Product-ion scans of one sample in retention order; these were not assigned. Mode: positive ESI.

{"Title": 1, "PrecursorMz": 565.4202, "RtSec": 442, "ions": [[565.4175, 48], [563.8307, 33], [563.5141, 21], [563.3666, 100], [563.3090, 12], [562.3757, 35], [562.0362, 41], [561.8616, 12], [561.1259, 21], [561.0505, 21], [556.7169, 28], [498.3040, 17], [497.3029, 41], [496.2987, 19], [367.2687, 29], [364.1894, 25], [347.7911, 19], [339.8234, 22], [327.8847, 9], [326.8763, 25], [314.8761, 14], [293.2335, 30], [286.1266, 21], [267.8408, 21], [267.2971, 25], [262.0645, 27], [258.1419, 23], [242.0874, 24], [158.9664, 24], [123.1174, 26]]}

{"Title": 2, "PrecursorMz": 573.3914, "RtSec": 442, "ions": [[573.3992, 100], [571.4835, 8], [571.2180, 6], [570.4666, 9], [570.4096, 7], [529.3450, 5], [519.2020, 7], [518.3031, 13], [511.3619, 9], [496.2951, 21], [443.2534, 7], [425.6602, 10], [414.8235, 10], [410.6869, 11], [407.4945, 4], [406.2660, 10], [405.7367, 16], [403.3228, 7], [401.1871, 14], [390.2596, 9], [379.9988, 3], [342.2567, 7], [342.0984, 3], [285.9751, 12], [272.1118, 8], [220.1680, 10], [193.1639, 7], [185.1163, 13]]}

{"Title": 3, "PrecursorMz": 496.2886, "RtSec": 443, "ions": [[496.2957, 100], [494.3484, 24], [493.3443, 50], [467.3524, 18], [459.3366, 10], [437.3061, 26], [428.4279, 6], [419.3473, 10], [397.2855, 14], [382.3300, 19], [380.2197, 16], [357.3241, 16], [355.2841, 16], [318.7941, 16], [286.1970, 25], [284.8047, 10], [244.0608, 22], [233.0592, 31], [228.8969, 23], [226.9078, 16], [203.1167, 21], [184.8860, 19], [184.1101, 17], [182.8941, 23], [176.0683, 13], [172.8741, 16], [165.1278, 26], [161.8019, 20], [158.1517, 16], [137.1321, 12], [114.0931, 22], [105.0713, 20]]}

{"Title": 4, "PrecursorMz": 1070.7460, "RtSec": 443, "ions": [[708.5002, 5], [687.4362, 26], [686.4360, 46], [685.6942, 5], [685.4327, 100], [660.3223, 5], [457.8320, 5], [435.1444, 5], [414.2599, 5], [412.2369, 7], [408.3214, 5], [404.2663, 5], [372.8508, 5], [362.3060, 7], [336.0071, 5], [327.1712, 6], [318.8368, 6], [294.1729, 8], [266.1722, 6], [265.9449, 6], [251.2017, 6], [251.1729, 5], [250.1759, 21], [236.1621, 5], [221.1730, 20], [220.1703, 10], [216.9107, 5], [207.1417, 5], [192.1316, 5], [178.1210, 5], [151.0863, 5], [150.0905, 5], [136.0699, 5], [122.0617, 7], [108.0379, 5], [102.8835, 5]]}

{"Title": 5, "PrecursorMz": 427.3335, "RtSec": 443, "ions": [[427.3371, 100], [425.3766, 5], [425.3296, 6], [425.2776, 4], [424.4411, 5], [424.3213, 13], [424.2279, 7], [423.4740, 9], [411.3927, 10], [399.1841, 8], [394.2722, 8], [387.2807, 9], [359.7662, 9], [349.2771, 10], [326.1065, 6], [299.0869, 6], [295.1552, 6], [286.8034, 7], [281.1686, 7], [274.3092, 5], [270.2238, 11], [264.8036, 9], [245.0693, 9], [240.0354, 10], [228.1928, 11], [195.1740, 8], [177.8565, 11], [173.1333, 9], [154.0635, 9], [123.1173, 9], [121.1005, 11]]}

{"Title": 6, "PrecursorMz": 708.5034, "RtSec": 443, "ions": [[706.9594, 15], [687.4759, 20], [664.4598, 15], [663.4387, 38], [649.4023, 16], [648.4237, 15], [626.4149, 16], [609.7496, 20], [608.3881, 47], [608.3104, 17], [607.3943, 83], [565.4249, 15], [554.3755, 16], [553.3505, 15], [552.3263, 59], [551.3944, 17], [551.3171, 69], [551.2712, 19], [510.2549, 15], [509.4595, 16], [496.2566, 29], [495.2627, 100], [495.1984, 18], [489.3076, 18], [440.2118, 28], [439.2556, 20], [439.1956, 18], [400.8121, 17], [384.1300, 17], [383.8415, 15], [383.1390, 37], [377.8018, 15], [327.0830, 19], [288.9140, 22], [285.0097, 16], [58.0673, 14]]}

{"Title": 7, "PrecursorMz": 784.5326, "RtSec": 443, "ions": [[781.4195, 8], [758.9883, 7], [751.5057, 7], [747.4037, 10], [687.2012, 7], [686.4686, 8], [685.4233, 21], [663.4327, 10], [607.3956, 9], [579.2371, 7], [567.2714, 7], [560.1688, 8], [553.3356, 7], [551.3281, 9], [497.2823, 8], [495.2695, 14], [486.1428, 6], [472.8589, 6], [452.7972, 15], [452.3045, 7], [440.2161, 7], [439.2063, 6], [384.1382, 7], [286.7731, 7], [284.8173, 7], [231.0278, 7], [214.9745, 7], [203.0344, 8], [124.0861, 12], [123.0942, 22], [122.0969, 100], [118.0838, 8], [108.0028, 8], [107.0723, 7], [95.9291, 7]]}

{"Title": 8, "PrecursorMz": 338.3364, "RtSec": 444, "ions": [[321.1938, 75], [309.1383, 83], [301.2766, 58], [296.2881, 52], [296.2025, 60], [275.0646, 71], [254.1313, 50], [244.0359, 79], [240.1741, 42], [239.1204, 23], [224.1490, 81], [224.1162, 79], [212.1358, 100], [196.1038, 71], [189.1320, 37], [186.1276, 94], [185.1154, 73], [184.1155, 23], [183.0718, 88], [163.1465, 79], [159.0792, 63], [153.0080, 83], [140.1199, 62], [139.1063, 90], [107.0863, 73], [100.1163, 100], [76.1001, 83]]}

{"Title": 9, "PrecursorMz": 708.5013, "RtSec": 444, "ions": [[706.4828, 21], [706.4412, 23], [687.4871, 25], [670.4680, 18], [664.4504, 44], [663.4563, 25], [611.7013, 18], [608.4401, 20], [608.4042, 32], [607.3860, 85], [598.0978, 23], [591.3268, 17], [553.3592, 21], [552.3315, 33], [551.3230, 24], [503.3047, 21], [496.2579, 46], [495.2641, 100], [468.3935, 17], [453.9979, 24], [453.2985, 22], [441.1889, 18], [440.2056, 57], [439.2002, 68], [437.7841, 22], [420.2764, 19], [385.1483, 22], [384.1473, 19], [383.1463, 23], [362.1100, 19], [341.4131, 17], [327.1095, 20], [307.1149, 19], [287.1435, 17], [251.0531, 37], [102.9378, 20]]}

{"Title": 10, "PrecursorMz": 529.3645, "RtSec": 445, "ions": [[529.3704, 100], [526.8236, 7], [515.3561, 6], [503.3137, 12], [499.3963, 7], [487.3188, 9], [485.2866, 10], [482.3971, 7], [468.8329, 7], [461.3899, 9], [459.2932, 10], [416.2506, 7], [362.2085, 8], [361.3075, 11], [360.1659, 7], [350.7101, 11], [323.2083, 8], [312.1160, 8], [297.1859, 11], [275.1368, 8], [260.1534, 7], [250.9301, 10], [249.1456, 10], [222.8840, 7], [212.2050, 6], [205.2037, 11], [193.1518, 10], [186.8883, 12], [184.8857, 10], [167.0282, 6], [164.0449, 7], [155.0654, 6], [148.1646, 11], [135.1162, 12], [121.1047, 9], [109.1079, 9]]}

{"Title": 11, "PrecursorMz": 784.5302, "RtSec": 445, "ions": [[685.4301, 15], [684.8334, 5], [664.4516, 5], [663.4615, 9], [663.4191, 7], [648.4074, 5], [551.3220, 10], [509.8990, 5], [496.2668, 6], [495.2673, 6], [478.6798, 8], [455.1642, 6], [452.7964, 5], [452.2938, 24], [446.8255, 7], [439.2078, 17], [421.8283, 6], [383.1338, 5], [328.1038, 6], [288.9169, 6], [233.1803, 6], [213.9424, 6], [205.8572, 7], [184.8841, 6], [158.9585, 7], [124.0862, 30], [123.0954, 12], [122.8633, 6], [122.0965, 100], [111.1527, 6], [107.0705, 6], [106.0752, 7], [106.0609, 5], [106.0219, 7], [101.0384, 7], [78.8963, 6]]}

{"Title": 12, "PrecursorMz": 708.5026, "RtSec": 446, "ions": [[706.8419, 23], [706.5456, 19], [705.4703, 27], [695.4529, 20], [689.5344, 20], [689.4926, 19], [687.5342, 17], [674.7195, 18], [669.4529, 22], [664.4694, 31], [663.4455, 17], [647.4044, 18], [608.4034, 30], [608.3458, 18], [607.3834, 61], [554.3372, 19], [553.3629, 21], [553.3274, 22], [552.3335, 39], [551.3318, 78], [497.2659, 18], [496.2711, 17], [495.2598, 100], [452.6758, 19], [445.1443, 17], [440.1962, 28], [439.2039, 79], [435.0732, 19], [383.1391, 59], [348.7820, 18], [344.2102, 18], [317.2071, 21], [226.9465, 20], [155.0506, 23], [143.1063, 17], [117.0736, 17]]}

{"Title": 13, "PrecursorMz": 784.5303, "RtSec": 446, "ions": [[782.5203, 7], [782.4535, 6], [765.5649, 6], [746.4225, 5], [686.4327, 9], [685.4303, 11], [664.4500, 6], [663.4532, 5], [629.7310, 5], [608.3917, 5], [568.4610, 5], [551.3244, 13], [551.3177, 13], [496.2036, 5], [495.2666, 14], [459.2932, 6], [452.7944, 6], [452.2844, 6], [440.2045, 9], [439.2232, 5], [384.1685, 6], [383.1340, 6], [294.0207, 6], [266.0419, 7], [186.1219, 7], [164.9205, 5], [125.0927, 7], [124.0887, 17], [123.0934, 18], [122.0962, 100], [120.0752, 5], [119.0654, 5], [115.0751, 5], [115.0281, 6], [107.0713, 14], [68.0909, 6]]}

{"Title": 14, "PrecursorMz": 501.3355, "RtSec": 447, "ions": [[501.3393, 15], [364.2375, 2], [363.2451, 20], [362.2411, 100], [345.2318, 3], [344.2289, 6], [250.1196, 7], [249.1204, 29], [223.1417, 5], [206.1374, 2], [205.1295, 13], [185.1547, 2], [184.1515, 7], [183.1494, 41], [180.1034, 5]]}

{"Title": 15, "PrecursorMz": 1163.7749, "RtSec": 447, "ions": [[685.4402, 3], [503.3464, 5], [502.3422, 33], [501.3389, 100], [363.2427, 8], [362.2408, 30], [344.2314, 3], [250.1208, 2], [249.1211, 10], [205.1295, 3]]}

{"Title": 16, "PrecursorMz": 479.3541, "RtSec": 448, "ions": [[476.3239, 3], [461.3528, 3], [416.7352, 3], [373.2395, 3], [347.1420, 3], [322.2514, 3], [202.1766, 5], [201.1614, 32], [201.0176, 3], [185.1379, 7], [184.1464, 17], [183.1879, 3], [183.1499, 100], [183.1017, 3], [179.8654, 3], [163.0679, 3], [159.8762, 3], [159.1221, 3], [108.9710, 4], [97.1083, 4], [67.9647, 4], [67.0571, 4], [64.9357, 3], [45.0603, 3]]}

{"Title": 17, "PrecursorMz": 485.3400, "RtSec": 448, "ions": [[483.3957, 53], [483.3446, 67], [482.3023, 61], [482.2455, 49], [464.3330, 88], [439.3151, 53], [415.2454, 65], [404.7752, 57], [383.1560, 73], [380.3172, 80], [328.2485, 33], [318.3149, 71], [305.1761, 73], [259.2465, 61], [225.9467, 29], [213.1577, 75], [203.1623, 84], [187.0740, 65], [173.8046, 16], [152.9565, 73], [129.9817, 39], [122.1037, 100]]}

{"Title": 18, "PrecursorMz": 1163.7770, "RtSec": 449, "ions": [[686.4417, 2], [685.4218, 4], [504.3508, 2], [503.3513, 5], [502.3447, 26], [501.3395, 100], [363.2441, 12], [362.2397, 39], [344.2313, 4], [249.1183, 10], [205.1305, 2]]}

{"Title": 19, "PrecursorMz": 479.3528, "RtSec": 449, "ions": [[477.2933, 7], [476.2676, 6], [465.2000, 6], [425.2090, 6], [399.0535, 7], [393.1908, 6], [388.2729, 4], [381.2068, 7], [341.2635, 6], [331.2453, 6], [329.2632, 3], [322.2439, 5], [258.8557, 5], [252.0451, 6], [233.1872, 8], [231.1281, 6], [206.8958, 6], [202.1594, 7], [201.1611, 25], [192.8760, 9], [187.0795, 7], [187.0142, 5], [185.1760, 3], [185.1556, 8], [184.1632, 10], [184.1363, 16], [183.1491, 100], [183.0317, 6], [182.8056, 5], [142.8617, 7], [141.9923, 5], [133.0746, 11], [133.0287, 7], [86.0786, 6], [80.0731, 8], [78.8736, 6]]}

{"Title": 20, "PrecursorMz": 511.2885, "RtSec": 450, "ions": [[511.2934, 100], [509.4504, 17], [509.3696, 18], [482.2929, 16], [438.3264, 19], [430.8613, 19], [430.3292, 19], [419.7264, 19], [376.1825, 18], [359.8002, 17], [355.8207, 16], [332.1328, 20], [330.8102, 23], [324.2365, 26], [318.7834, 19], [318.1938, 19], [309.9262, 21], [283.1847, 31], [283.1344, 20], [281.1819, 19], [278.0734, 22], [276.1517, 32], [276.1238, 29], [275.1174, 52], [256.2616, 20], [245.0786, 35], [244.7983, 22], [237.1056, 26], [229.1620, 26], [229.1409, 19], [190.8713, 20], [181.8029, 30], [172.9317, 18], [164.9769, 24], [142.0798, 20], [101.0585, 28]]}

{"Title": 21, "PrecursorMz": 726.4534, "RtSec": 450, "ions": [[687.4416, 10], [686.4376, 44], [685.4346, 100]]}

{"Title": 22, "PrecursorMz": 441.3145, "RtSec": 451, "ions": [[441.3189, 100], [426.4280, 22], [423.1176, 23], [406.0611, 24], [403.2305, 37], [403.2046, 27], [400.2305, 25], [399.2635, 25], [354.6732, 32], [354.1801, 27], [353.6768, 85], [353.0516, 26], [352.6747, 85], [344.6590, 41], [331.1216, 26], [325.6717, 28], [324.6524, 32], [309.0858, 34], [291.0690, 35], [280.1716, 25], [280.0732, 62], [274.0488, 26], [273.0777, 27], [264.0301, 28], [262.0513, 38], [253.1075, 33], [246.0205, 37], [198.1297, 35], [194.9571, 25], [191.1409, 25], [190.0143, 24], [187.0165, 27], [182.0230, 29], [165.8908, 28], [148.0897, 28], [147.1201, 25]]}

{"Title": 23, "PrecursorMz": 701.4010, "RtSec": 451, "ions": [[701.3972, 99], [699.6698, 64], [699.4776, 100], [699.0908, 45], [698.9803, 39], [698.4212, 44], [691.2979, 60], [687.6604, 40], [653.9700, 60], [641.4685, 40], [641.3627, 36], [613.8948, 45], [604.3993, 41], [581.3419, 41], [558.7234, 36], [551.3055, 49], [534.1453, 53], [519.2682, 45], [510.7541, 41], [496.2574, 36], [489.3119, 55], [442.2270, 44], [326.9588, 35], [325.7543, 43], [325.2664, 48], [291.8817, 35], [291.0662, 57], [265.1730, 39], [250.1460, 64], [242.1213, 49], [228.9511, 51], [224.8916, 60], [197.9812, 43], [184.8914, 40], [133.0836, 68], [91.0244, 65]]}

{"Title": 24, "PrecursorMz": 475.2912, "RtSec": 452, "ions": [[475.2864, 5], [473.3503, 9], [473.3221, 5], [472.3224, 5], [455.3526, 5], [434.1279, 4], [433.2450, 6], [420.2975, 4], [419.2455, 5], [418.2150, 4], [384.1145, 4], [381.1634, 5], [364.1769, 12], [363.1705, 47], [361.1569, 4], [345.1494, 6], [342.7685, 4], [310.1225, 5], [308.1072, 6], [307.1093, 36], [306.2998, 5], [252.0471, 7], [251.0447, 100], [248.9105, 4], [242.1957, 4], [239.1235, 8], [226.1769, 4], [195.0989, 5], [181.0925, 5], [175.0114, 8], [168.0512, 5], [156.1084, 6], [153.0646, 5], [147.1186, 6], [125.0951, 4], [105.0706, 5]]}

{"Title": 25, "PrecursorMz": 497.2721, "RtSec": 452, "ions": [[497.2795, 100], [495.5041, 11], [495.4731, 12], [495.2959, 22], [495.2639, 35], [494.3087, 21], [481.3312, 15], [460.3567, 12], [443.2154, 11], [442.2255, 30], [441.2228, 27], [385.1919, 17], [385.1582, 12], [381.1906, 11], [364.8466, 12], [362.2357, 11], [352.2294, 14], [347.3641, 17], [342.0466, 15], [338.6758, 14], [336.1933, 12], [316.8426, 12], [309.1244, 10], [291.9838, 11], [272.1674, 13], [256.0132, 18], [249.1303, 13], [242.9210, 14], [227.7601, 16], [191.9370, 11], [188.1506, 13], [186.0923, 9], [184.8806, 10], [170.0209, 9], [154.0734, 12], [106.1000, 14]]}

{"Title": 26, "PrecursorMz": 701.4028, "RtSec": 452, "ions": [[699.4915, 86], [699.4585, 86], [699.3857, 71], [698.4228, 75], [685.4389, 61], [674.1520, 73], [621.3739, 62], [611.7024, 79], [564.3787, 80], [477.1838, 71], [467.3180, 100], [447.2892, 62], [447.1756, 86], [438.2889, 93], [412.7341, 77], [404.2303, 79], [389.0571, 77], [385.2232, 82], [380.2508, 80], [371.1541, 75], [369.7022, 86], [332.1873, 75], [311.2908, 61], [286.7967, 59], [282.7997, 61], [282.0504, 59], [255.1604, 95], [243.1289, 79], [226.9498, 66], [212.0285, 70], [208.0680, 84], [175.1320, 73], [155.1053, 89], [143.0994, 59], [115.0539, 98], [90.9751, 64]]}

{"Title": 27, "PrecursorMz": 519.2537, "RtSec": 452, "ions": [[519.2592, 100], [517.4240, 8], [517.3693, 25], [504.2246, 8], [503.2208, 8], [499.3705, 8], [482.2931, 7], [481.2751, 10], [480.2745, 23], [479.3428, 10], [479.2656, 63], [446.3931, 8], [420.2451, 7], [414.7178, 8], [404.4185, 8], [363.1728, 7], [352.6778, 8], [345.1494, 9], [330.1770, 10], [307.1329, 8], [307.0961, 8], [301.1627, 8], [284.2776, 7], [251.1418, 10], [251.0331, 15], [243.1475, 7], [231.1277, 7], [226.9708, 7], [211.9677, 8], [205.1927, 8], [201.8620, 8], [184.8806, 7], [150.0484, 10], [147.8549, 10], [130.9614, 7], [120.0558, 8]]}

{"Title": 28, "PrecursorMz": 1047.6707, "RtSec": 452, "ions": [[1045.6952, 6], [918.3552, 9], [693.9058, 6], [691.9261, 7], [687.4443, 32], [686.4333, 54], [685.4272, 100], [685.2639, 6], [663.5125, 6], [662.5439, 6], [577.3323, 6], [552.3202, 9], [519.2644, 10], [496.2539, 10], [464.6628, 6], [389.2810, 6], [386.2874, 10], [386.2288, 6], [385.2296, 17], [384.3001, 11], [384.1670, 6], [383.2869, 7], [383.1984, 12], [382.2950, 6], [370.1999, 8], [369.8898, 7], [362.9292, 6], [336.3283, 7], [252.8891, 7], [242.1523, 6], [218.1819, 7], [217.0955, 7], [184.8941, 6], [175.9336, 7], [173.8884, 6], [151.0203, 6]]}

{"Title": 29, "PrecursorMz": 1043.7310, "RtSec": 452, "ions": [[999.2701, 6], [878.2877, 8], [795.5222, 7], [728.4956, 8], [692.4108, 7], [691.9181, 12], [691.4079, 14], [687.4405, 7], [686.4366, 35], [685.4318, 100], [663.4308, 6], [593.1685, 6], [551.3234, 7], [519.2672, 14], [495.2812, 6], [495.2727, 9], [451.2844, 7], [451.2548, 6], [404.8388, 6], [387.2768, 6], [386.2410, 10], [385.2307, 20], [384.3174, 6], [384.1926, 6], [383.2682, 31], [383.2140, 10], [380.3114, 13], [378.3088, 6], [378.2391, 7], [377.2659, 7], [375.1064, 7], [323.1945, 7], [297.2365, 6], [296.1340, 7], [252.8733, 6], [182.1278, 6]]}

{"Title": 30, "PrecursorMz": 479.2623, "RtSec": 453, "ions": [[479.2668, 100], [475.4165, 3], [474.1025, 3], [445.7967, 3], [439.2985, 3], [425.2253, 3], [424.8354, 3], [403.2173, 4], [395.9344, 3], [393.2143, 3], [369.1365, 3], [365.1589, 3], [364.1738, 4], [363.1664, 4], [346.2304, 3], [309.1242, 4], [308.1121, 10], [307.1139, 13], [292.1951, 3], [290.1132, 3], [253.0414, 5], [252.1082, 4], [252.0503, 15], [252.0249, 3], [251.0457, 20], [244.2446, 3], [227.1421, 3], [207.0990, 4], [197.8947, 3], [183.1529, 4], [174.9005, 3], [158.9665, 4], [147.1154, 3], [134.0614, 3], [111.1174, 3], [89.0059, 3]]}

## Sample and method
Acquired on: maXis
Run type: standard
Extract: methanol
Dose: 10 µM
Study: NIH Pharmacologically Active Library
MassIVE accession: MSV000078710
